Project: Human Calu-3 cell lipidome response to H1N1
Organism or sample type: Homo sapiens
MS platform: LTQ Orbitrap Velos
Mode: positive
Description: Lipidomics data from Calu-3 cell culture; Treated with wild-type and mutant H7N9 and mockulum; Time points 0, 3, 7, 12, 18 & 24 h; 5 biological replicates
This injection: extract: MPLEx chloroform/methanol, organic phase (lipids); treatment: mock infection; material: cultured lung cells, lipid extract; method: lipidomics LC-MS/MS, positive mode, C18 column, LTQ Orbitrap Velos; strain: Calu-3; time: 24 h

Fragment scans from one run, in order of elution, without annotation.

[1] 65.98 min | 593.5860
- dominant (above 30% of base peak): 281.260,337.303,297.213,319.377,183.148,197.185,225.277,169.166
- intermediate (10-30%): 239.229,155.078,263.171,211.183,141.150,353.375

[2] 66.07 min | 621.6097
- dominant (above 30% of base peak): 364.371,365.375,346.428
- intermediate (10-30%): 603.715,393.432,392.433,281.327,282.305,604.480,375.440,137.120,276.275
- minor (below 10%): 565.288,322.301

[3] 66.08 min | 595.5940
- dominant (above 30% of base peak): 298.228,320.335,155.149,339.347,281.240,321.295,257.186,239.263,258.272,225.288,198.230,376.403
- intermediate (10-30%): 197.201,127.064

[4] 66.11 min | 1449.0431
- dominant (above 30% of base peak): 847.571,848.670,873.626,573.641,875.690,1297.133,574.550,1359.241,871.843,599.536,1390.492,575.318,1391.392,882.272

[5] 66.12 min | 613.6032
- dominant (above 30% of base peak): 595.571
- intermediate (10-30%): 357.166,553.758,596.409,356.043,307.375,273.061,269.135,489.376
- minor (below 10%): 316.232,569.591,473.544,459.439,445.409

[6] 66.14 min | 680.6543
- dominant (above 30% of base peak): 662.593
- intermediate (10-30%): 663.633,311.341,325.229
- minor (below 10%): 672.177,644.524,339.382,370.443,664.727,583.547,340.375,624.619,622.383,395.414

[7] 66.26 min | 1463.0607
- dominant (above 30% of base peak): 861.610,876.446,860.573,875.637,888.511,1445.255,899.462
- intermediate (10-30%): 1340.571,874.464,873.449,1401.595,1420.019,862.715,744.557

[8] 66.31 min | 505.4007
- dominant (above 30% of base peak): 347.227,427.273,484.308,149.118,268.964,446.508,340.912
- intermediate (10-30%): 437.384,191.205,394.450,245.230,240.226

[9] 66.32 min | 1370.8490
- dominant (above 30% of base peak): 1352.734,1274.717,1348.405,1080.036,969.125,828.638,1353.480
- intermediate (10-30%): 1327.919,1181.803,1170.740,732.613,999.170,769.063,847.112

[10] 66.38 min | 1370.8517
- dominant (above 30% of base peak): 1353.176,1328.812,1363.376,1222.861,1283.787,1324.135,899.617,900.968,1352.174,1323.286,1282.116,1340.659,1310.392,1151.739

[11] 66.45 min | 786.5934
- dominant (above 30% of base peak): 183.993
- intermediate (10-30%): 768.811
- minor (below 10%): 492.438,727.546,503.229,617.962,743.840,670.632,731.318,777.626,368.349,714.769,687.948,392.457

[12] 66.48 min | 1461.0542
- dominant (above 30% of base peak): 859.581,1443.137,1193.002,849.428,763.455,976.898,1442.331,885.492,693.481,857.391,1384.476,603.555
- intermediate (10-30%): 384.331,695.521

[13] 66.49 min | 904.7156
- dominant (above 30% of base peak): 184.089,845.710
- intermediate (10-30%): 844.671,886.246,861.796,624.556,592.359
- minor (below 10%): 781.887,640.298,846.601,721.777,489.386,835.139,369.270

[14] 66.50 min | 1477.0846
- dominant (above 30% of base peak): 875.524,876.519,877.522,601.562
- intermediate (10-30%): 602.571,603.611,874.514,873.553
- minor (below 10%): 899.592,878.549,858.576,900.526,881.617,599.675

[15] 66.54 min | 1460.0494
- dominant (above 30% of base peak): 1441.615,1399.511,1374.704,886.213,750.721,851.481,1061.871,1357.162,1319.081,859.551,899.490,879.638,603.947,1327.437

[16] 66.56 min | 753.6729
- dominant (above 30% of base peak): 753.681
- intermediate (10-30%): 655.539,735.625,392.364,393.313,710.610
- minor (below 10%): 736.486,694.547,695.555,734.996,612.681,390.257,361.310,364.363

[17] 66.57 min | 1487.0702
- dominant (above 30% of base peak): 885.531,886.659,879.557,861.867,883.507,865.546,899.778,881.522,709.220,1426.321,1200.232,1438.431,599.602,1179.613

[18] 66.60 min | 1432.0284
- dominant (above 30% of base peak): 853.560,578.671,854.387,580.805,1413.898,580.027,1355.350
- intermediate (10-30%): 1222.222,1413.262,951.801,1372.645,603.662,1415.201,577.570

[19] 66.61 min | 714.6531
- dominant (above 30% of base peak): 469.470,525.530,440.432,468.470,441.435,497.475,524.546,496.513,467.469
- intermediate (10-30%): 553.561,523.611,495.495
- minor (below 10%): 696.747,552.605

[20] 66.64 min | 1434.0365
- dominant (above 30% of base peak): 1416.202,1339.924,1391.635,859.616,1415.307,575.629,1401.906,1372.682,741.982,873.571,1075.480,871.562,881.486,854.436

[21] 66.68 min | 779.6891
- dominant (above 30% of base peak): 721.507
- intermediate (10-30%): 657.554,251.202,634.400,763.536,503.362,608.789,184.173,434.279,682.680,527.422,433.432,745.907,703.650

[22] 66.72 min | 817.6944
- dominant (above 30% of base peak): 184.073
- intermediate (10-30%): 185.077
- minor (below 10%): 125.000,186.078

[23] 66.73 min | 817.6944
- dominant (above 30% of base peak): 184.003
- intermediate (10-30%): 799.739,185.017
- minor (below 10%): 800.752,693.794,676.795,633.632,393.413,477.392,394.458

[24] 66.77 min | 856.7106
- dominant (above 30% of base peak): 183.980,715.788
- intermediate (10-30%): 184.985
- minor (below 10%): 185.997,838.807,661.577,839.499,592.528,593.424,797.743,537.532,506.419,462.375,673.712

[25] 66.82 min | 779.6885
- dominant (above 30% of base peak): 185.003,184.041,697.548,720.682,523.498,737.833,186.156,187.159,655.655
- intermediate (10-30%): 390.403,382.438,736.624
- minor (below 10%): 761.655,363.171

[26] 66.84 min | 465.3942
- dominant (above 30% of base peak): 465.401,265.197
- intermediate (10-30%): 127.014,247.205
- minor (below 10%): 321.267,237.141,201.088,149.052,135.013,109.136,391.477,155.153,229.180,447.440

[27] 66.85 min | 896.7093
- dominant (above 30% of base peak): 184.030,809.790,878.818,639.636
- intermediate (10-30%): 492.444,573.452,625.452,878.134,860.744,613.862,321.225,591.822,751.641,640.740

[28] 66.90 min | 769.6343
- dominant (above 30% of base peak): 769.638,487.401
- intermediate (10-30%): 625.546
- minor (below 10%): 597.538,515.433,465.417,603.554,710.583,569.553,628.559,489.468,541.453,513.453,575.607

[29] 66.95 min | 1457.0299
- dominant (above 30% of base peak): 854.627,853.633,879.597,877.574,878.650,880.633,604.612,852.608,603.789,606.638,605.598,851.655
- intermediate (10-30%): 578.560,1087.742

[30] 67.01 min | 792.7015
- dominant (above 30% of base peak): 775.758,603.608,602.823,492.518,493.499
- intermediate (10-30%): 494.423,495.493,520.554,183.981,592.612,607.680,668.679,646.733,575.589

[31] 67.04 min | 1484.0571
- dominant (above 30% of base peak): 879.510,880.515,878.601,605.660,604.618,881.514
- intermediate (10-30%): 877.580,1484.052,606.573,603.753
- minor (below 10%): 1466.404,607.625,923.738,860.773

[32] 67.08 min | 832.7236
- dominant (above 30% of base peak): 691.695,183.965
- intermediate (10-30%): 647.674,185.038,815.060
- minor (below 10%): 773.643,690.887,355.143,186.072,576.615,815.820,796.290,789.724,575.529

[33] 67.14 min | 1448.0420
- dominant (above 30% of base peak): 875.603,1431.127,575.787,873.618,1432.097,874.546,1168.969,601.605,858.725,853.345,616.706,849.236,872.643,857.484

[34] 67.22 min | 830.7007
- dominant (above 30% of base peak): 184.030
- intermediate (10-30%): 185.039
- minor (below 10%): 689.791,186.169,589.476,812.757,702.745,561.575,787.005,579.196,590.799,770.866,706.939,482.176

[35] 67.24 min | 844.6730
- dominant (above 30% of base peak): 184.084,593.431
- intermediate (10-30%): 785.640,826.832,580.662,798.187,720.726
- minor (below 10%): 562.796,827.947,591.461,574.474,564.444,535.563,561.686

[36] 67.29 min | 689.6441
- dominant (above 30% of base peak): 377.373,433.396
- intermediate (10-30%): 359.329,349.324,265.196,615.647,239.186,671.704
- minor (below 10%): 405.329,415.393,597.733,331.364,321.280,633.755

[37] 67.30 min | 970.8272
- dominant (above 30% of base peak): 952.881,910.781,911.778,951.906,537.651,787.736
- intermediate (10-30%): 953.784,509.578,925.092,588.480,575.696,645.756,697.702,942.519

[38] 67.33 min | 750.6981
- dominant (above 30% of base peak): 184.073
- intermediate (10-30%): 185.077,186.077
- minor (below 10%): 387.290,451.414,339.289,715.661,361.273,390.277,589.511,265.253,95.086

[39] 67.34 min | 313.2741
- dominant (above 30% of base peak): 257.240,239.194
- intermediate (10-30%): 123.088,109.067,83.062,137.125
- minor (below 10%): 221.149,151.141,125.151,165.127,295.168,205.130,285.202,201.160

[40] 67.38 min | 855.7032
- dominant (above 30% of base peak): 184.036
- intermediate (10-30%): 184.992
- minor (below 10%): 615.512,837.957,796.759,838.846,588.547,589.484,593.610,504.461,672.825,506.481,614.793,599.655

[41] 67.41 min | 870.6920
- dominant (above 30% of base peak): 462.264,183.998,463.228,746.758,558.467
- intermediate (10-30%): 461.257,852.091,614.508,542.442,559.411,811.707,466.376,571.436,772.787

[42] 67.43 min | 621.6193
- dominant (above 30% of base peak): 297.285,309.387,239.267,381.459,141.147,183.194,169.203,281.289,154.935,225.233
- intermediate (10-30%): 217.093,353.394,127.044,197.111

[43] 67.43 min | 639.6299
- dominant (above 30% of base peak): 622.461,621.609,553.845,428.411,610.468,470.553,582.381,540.584,598.306,283.221
- intermediate (10-30%): 613.583,398.380,434.274,604.956

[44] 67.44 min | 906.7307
- dominant (above 30% of base peak): 184.001,847.772
- intermediate (10-30%): 631.634,592.676
- minor (below 10%): 846.760,765.826,723.670,284.320,863.777,624.494,889.581,579.564,309.316,888.327

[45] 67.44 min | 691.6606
- dominant (above 30% of base peak): 97.101,111.117,95.086,691.652,109.101,339.289,265.252
- intermediate (10-30%): 135.117,123.117,121.101,247.242,184.073,149.132,125.133

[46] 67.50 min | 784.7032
- dominant (above 30% of base peak): 502.530,725.679,598.693
- intermediate (10-30%): 501.466,626.726,483.587,487.403,516.461,640.980,612.558,472.292,470.715,521.595,748.565

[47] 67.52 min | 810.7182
- dominant (above 30% of base peak): 184.073
- intermediate (10-30%): 146.982,264.267
- minor (below 10%): 207.999,627.526,751.498,106.897,166.056,191.126,750.852,292.170,587.808,598.711,130.984

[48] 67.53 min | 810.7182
- dominant (above 30% of base peak): 751.815,582.195,750.779,792.903,555.776,768.546,736.447,780.676,767.631,794.418
- intermediate (10-30%): 336.011,630.798,264.194,670.715

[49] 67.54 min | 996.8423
- dominant (above 30% of base peak): 537.565,555.552
- intermediate (10-30%): 313.364,978.959,563.618,535.453,425.268,961.849,581.624,978.234,553.613
- minor (below 10%): 936.748,979.840,630.664

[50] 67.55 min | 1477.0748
- dominant (above 30% of base peak): 876.533,875.532,601.463
- intermediate (10-30%): 602.618,877.596,873.576,878.646
- minor (below 10%): 874.625,603.739,1459.406,857.762,900.391,901.674,775.718

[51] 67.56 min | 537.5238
- dominant (above 30% of base peak): 281.177,297.340,169.141
- intermediate (10-30%): 225.232,113.154,155.181,481.387,425.336,127.155,239.294,221.243,309.340,282.055,520.440

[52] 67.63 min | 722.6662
- dominant (above 30% of base peak): 184.073
- intermediate (10-30%): 185.077,186.078
- minor (below 10%): 125.000,133.086,327.176,104.107

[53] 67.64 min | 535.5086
- dominant (above 30% of base peak): 299.263,237.213,517.362
- intermediate (10-30%): 279.233,518.765,251.284,243.242,529.203,479.350,306.032,309.144,209.829,312.146,281.238

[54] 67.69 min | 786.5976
- dominant (above 30% of base peak): 184.069
- intermediate (10-30%): 769.223,504.612,367.119,770.003,762.186,437.514,522.524,501.280,674.837
- minor (below 10%): 645.586,558.952,530.755,740.808

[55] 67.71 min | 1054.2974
- dominant (above 30% of base peak): 355.026,356.012,429.062,280.920,1037.003,503.035,430.079
- intermediate (10-30%): 1038.232,266.994,504.136,281.982,341.130
- minor (below 10%): 341.984,577.242

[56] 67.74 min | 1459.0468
- dominant (above 30% of base peak): 881.601,579.637,1441.824,853.935,852.613,851.637,1441.126,1413.151,854.690,878.520
- intermediate (10-30%): 1414.306,604.509,880.664,866.945

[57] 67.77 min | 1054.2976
- dominant (above 30% of base peak): 355.039,503.181,429.085,280.983
- intermediate (10-30%): 1036.035,1037.232,341.062,577.216,266.986
- minor (below 10%): 605.681,994.878,324.951,390.039,327.006

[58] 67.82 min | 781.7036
- dominant (above 30% of base peak): 723.685,763.822,691.711,685.768,483.748,445.478,615.696,640.557,657.799,451.554,471.493,429.483,481.508,643.722

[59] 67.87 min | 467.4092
- dominant (above 30% of base peak): 239.226,155.066,211.176,137.064
- intermediate (10-30%): 183.104,109.139,123.063,221.168
- minor (below 10%): 125.120,165.171,151.089,449.348,95.121,127.053

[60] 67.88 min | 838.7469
- dominant (above 30% of base peak): 184.073,146.982,655.620
- intermediate (10-30%): 773.543
- minor (below 10%): 120.966,207.998,521.258,125.000,95.086,779.607,97.101,101.025,109.102,586.566

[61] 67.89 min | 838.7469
- dominant (above 30% of base peak): 779.694
- minor (below 10%): 791.551,778.591,653.855,761.776,563.425,654.569,821.702,819.343,808.673,780.686,715.512,578.569,564.650

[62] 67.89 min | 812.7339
- dominant (above 30% of base peak): 753.620,794.759,688.705,184.042,584.699,612.547,795.714,556.236,627.530,640.647,392.474
- intermediate (10-30%): 749.075,555.380,209.032

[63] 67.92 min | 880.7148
- dominant (above 30% of base peak): 183.987,821.665,820.678
- intermediate (10-30%): 837.724,739.717
- minor (below 10%): 697.703,614.489,674.797,574.768,535.640,283.299,594.510,822.612,863.849

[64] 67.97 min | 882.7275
- dominant (above 30% of base peak): 183.989
- intermediate (10-30%): 839.592,864.231
- minor (below 10%): 508.364,770.879,823.737,600.592,822.829,710.386,795.286,810.245,759.731,347.357,311.275

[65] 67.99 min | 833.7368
- dominant (above 30% of base peak): 791.706,184.078,474.462,649.611,775.458,816.962,747.576,553.583,186.073,557.509,634.800,185.098,550.581
- intermediate (10-30%): 817.734

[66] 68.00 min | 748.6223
- dominant (above 30% of base peak): 184.104,730.401
- intermediate (10-30%): 625.670,491.499,576.006,429.436,518.656,463.324,595.435,581.695,732.148,423.355
- minor (below 10%): 547.490,400.292

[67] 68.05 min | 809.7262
- dominant (above 30% of base peak): 750.567,791.798
- intermediate (10-30%): 790.469,751.453,752.079,527.486,626.511,786.363,513.396,749.602,545.587,652.104,625.535,711.891

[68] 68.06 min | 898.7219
- dominant (above 30% of base peak): 184.027,616.642,621.531,615.634,520.446,617.578,619.596
- intermediate (10-30%): 641.541,800.521,492.456,838.693,593.477,839.582,881.110

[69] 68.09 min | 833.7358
- dominant (above 30% of base peak): 184.015,184.894,815.716
- intermediate (10-30%): 555.449,816.984,707.633,706.644,186.086,790.042,577.413,661.698,774.671,622.551,748.327

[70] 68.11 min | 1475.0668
- dominant (above 30% of base peak): 873.505,874.613,601.672,875.541,899.526
- intermediate (10-30%): 1457.357,599.666,1416.028,853.622,876.553,677.767,878.800,877.537,1427.376

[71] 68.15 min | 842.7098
- dominant (above 30% of base peak): 586.623,824.769,566.647,565.541,574.562
- intermediate (10-30%): 783.648,259.086,184.060,697.518,512.559,718.733,260.232,600.559,585.409

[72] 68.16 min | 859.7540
- dominant (above 30% of base peak): 184.073
- intermediate (10-30%): 185.077,186.077
- minor (below 10%): 125.000,187.081,104.107

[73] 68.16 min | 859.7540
- dominant (above 30% of base peak): 184.011,718.715,185.014
- intermediate (10-30%): 185.983,603.537
- minor (below 10%): 841.615,842.860,463.252,717.752,800.289,186.985,577.782,676.747,674.694

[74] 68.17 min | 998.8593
- dominant (above 30% of base peak): 537.557,555.560,313.243
- intermediate (10-30%): 563.657,427.339,963.911,981.061,581.637,739.711
- minor (below 10%): 980.213,605.647,938.813,963.133,741.569

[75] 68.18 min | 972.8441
- dominant (above 30% of base peak): 574.547,954.683
- intermediate (10-30%): 689.721,955.825,716.589,912.886,546.834,609.609,853.655,537.580,844.651,682.890,913.845,914.909

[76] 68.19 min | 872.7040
- dominant (above 30% of base peak): 184.042,687.688
- intermediate (10-30%): 591.598,492.516,813.682
- minor (below 10%): 867.337,814.813,855.651,593.564,544.463,731.634,601.653,689.523,815.864

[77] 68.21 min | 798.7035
- dominant (above 30% of base peak): 184.073
- intermediate (10-30%): 185.076
- minor (below 10%): 146.982,740.566,311.062,495.428,516.396,125.000,594.597,542.423,523.459,577.520,713.631,414.375

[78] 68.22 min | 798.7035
- dominant (above 30% of base peak): 740.669,627.575,781.766,544.627,782.811,184.080
- intermediate (10-30%): 547.541,517.568,598.697,599.553,518.475,545.687,658.732,563.538

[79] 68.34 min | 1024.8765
- dominant (above 30% of base peak): 563.614,581.587,427.353
- intermediate (10-30%): 1007.326,339.221,313.289,989.896,965.852
- minor (below 10%): 1008.146,878.747,1006.243,388.087,964.147,966.732

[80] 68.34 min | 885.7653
- dominant (above 30% of base peak): 184.073
- intermediate (10-30%): 185.077
- minor (below 10%): 186.078,125.000,95.086

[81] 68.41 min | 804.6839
- dominant (above 30% of base peak): 804.692,184.130
- intermediate (10-30%): 786.531,577.711,537.458,787.197,632.887,746.698,743.486
- minor (below 10%): 324.084,518.621,573.876,368.405,352.249

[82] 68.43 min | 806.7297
- dominant (above 30% of base peak): 747.591,666.579,564.494,578.594,665.537,682.788,565.714,554.260,561.698
- intermediate (10-30%): 788.629,516.510,521.604,603.726,439.498

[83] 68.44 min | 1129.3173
- dominant (above 30% of base peak): 1070.683,429.963,430.999,356.212,1112.236,1069.931,1067.679,847.479
- intermediate (10-30%): 877.463,1113.095,873.639,579.217,282.290,267.107

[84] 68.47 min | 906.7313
- dominant (above 30% of base peak): 847.716,183.969
- intermediate (10-30%): 846.664
- minor (below 10%): 863.719,574.592,723.688,311.317,892.015,845.607,709.510,878.385,594.632,717.969,887.987

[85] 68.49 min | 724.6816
- dominant (above 30% of base peak): 364.233,706.722,681.589,361.341
- intermediate (10-30%): 707.635,425.455
- minor (below 10%): 705.774,666.663,451.506,479.395,407.468,601.651,386.349,689.517

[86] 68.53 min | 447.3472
- dominant (above 30% of base peak): 289.144,141.156
- intermediate (10-30%): 429.349,307.248,403.282
- minor (below 10%): 283.282,373.300,149.115,387.347,365.139,410.723,333.389,430.316,431.205

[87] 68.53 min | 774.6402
- dominant (above 30% of base peak): 184.109,756.803
- intermediate (10-30%): 602.669,758.803,771.203,492.552,615.615
- minor (below 10%): 517.405,730.137,500.539,729.427,383.248,579.768,194.197

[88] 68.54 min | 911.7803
- dominant (above 30% of base peak): 184.073
- minor (below 10%): 185.077,95.086,549.489,577.516,216.228,633.538,465.430,461.836,435.055,566.146,417.775,328.342,644.734

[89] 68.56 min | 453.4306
- dominant (above 30% of base peak): 281.280,397.435,225.236,263.265,155.192,213.240,379.432,239.251
- intermediate (10-30%): 361.384,123.095,327.169,113.138,139.090,125.112

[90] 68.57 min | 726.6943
- dominant (above 30% of base peak): 708.635,197.134,666.698,707.849,704.272,694.630,644.483,720.643
- intermediate (10-30%): 724.958,632.581,198.099,696.135,667.389,683.616

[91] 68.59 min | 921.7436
- dominant (above 30% of base peak): 905.746
- intermediate (10-30%): 577.526,602.622,601.495,576.614,623.537,575.848,651.549,887.874,600.561,603.623,575.003
- minor (below 10%): 863.695,625.662
